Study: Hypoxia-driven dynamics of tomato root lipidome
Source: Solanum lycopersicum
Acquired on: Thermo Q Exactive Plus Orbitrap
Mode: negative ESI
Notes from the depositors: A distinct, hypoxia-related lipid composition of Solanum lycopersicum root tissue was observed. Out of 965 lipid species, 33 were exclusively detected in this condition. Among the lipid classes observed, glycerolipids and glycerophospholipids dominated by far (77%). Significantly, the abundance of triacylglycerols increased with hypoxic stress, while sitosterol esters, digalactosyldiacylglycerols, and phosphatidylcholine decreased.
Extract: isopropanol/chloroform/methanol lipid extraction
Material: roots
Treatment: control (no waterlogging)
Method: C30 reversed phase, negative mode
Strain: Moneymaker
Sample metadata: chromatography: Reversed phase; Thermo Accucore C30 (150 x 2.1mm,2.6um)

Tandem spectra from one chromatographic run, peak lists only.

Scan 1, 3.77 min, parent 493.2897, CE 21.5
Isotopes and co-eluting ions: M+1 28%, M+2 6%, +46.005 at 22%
high [40-100%]: [163.0326]
low [0-10%]: [493.2896]

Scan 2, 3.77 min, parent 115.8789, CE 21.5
high [40-100%]: [99.9243]
low [0-10%]: [115.8805]

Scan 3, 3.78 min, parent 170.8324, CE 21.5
high [40-100%]: [170.8322]
mid [10-40%]: [127.0752]
low [0-10%]: [97.9304, 80.8862, 53.0057]

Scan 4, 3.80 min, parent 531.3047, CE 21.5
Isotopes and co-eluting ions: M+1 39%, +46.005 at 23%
high [40-100%]: [163.0325]
low [0-10%]: [531.3116, 333.1608]

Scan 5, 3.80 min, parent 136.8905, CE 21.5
high [40-100%]: [136.8905]
mid [10-40%]: [93.0331]
low [0-10%]: [132.0178]

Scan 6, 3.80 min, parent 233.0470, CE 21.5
high [40-100%]: [233.0469]
low [0-10%]: [188.9421, 83.0488, 163.0318]

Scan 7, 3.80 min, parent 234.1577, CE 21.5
high [40-100%]: [234.1579]
mid [10-40%]: [69.8972, 69.8928]
low [0-10%]: [53.0080]

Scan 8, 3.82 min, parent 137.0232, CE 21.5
high [40-100%]: [93.0331, 137.0234]
low [0-10%]: [94.0359, 95.8671, 50.9415]

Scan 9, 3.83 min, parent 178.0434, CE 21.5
high [40-100%]: [178.0433, 162.0244]
mid [10-40%]: [134.8738, 146.0473, 134.9866]
low [0-10%]: [161.8892, 174.0083, 150.9534, 113.0761, 154.1354]

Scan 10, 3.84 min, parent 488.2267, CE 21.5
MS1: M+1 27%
high [40-100%]: [150.0008]
low [0-10%]: [165.9780]

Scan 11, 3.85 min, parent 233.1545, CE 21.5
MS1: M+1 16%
high [40-100%]: [233.1543]
low [0-10%]: [83.0486, 163.0326, 205.0444]

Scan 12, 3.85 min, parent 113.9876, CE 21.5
high [40-100%]: [68.9943, 69.9976, 97.9298]
mid [10-40%]: [113.9878]
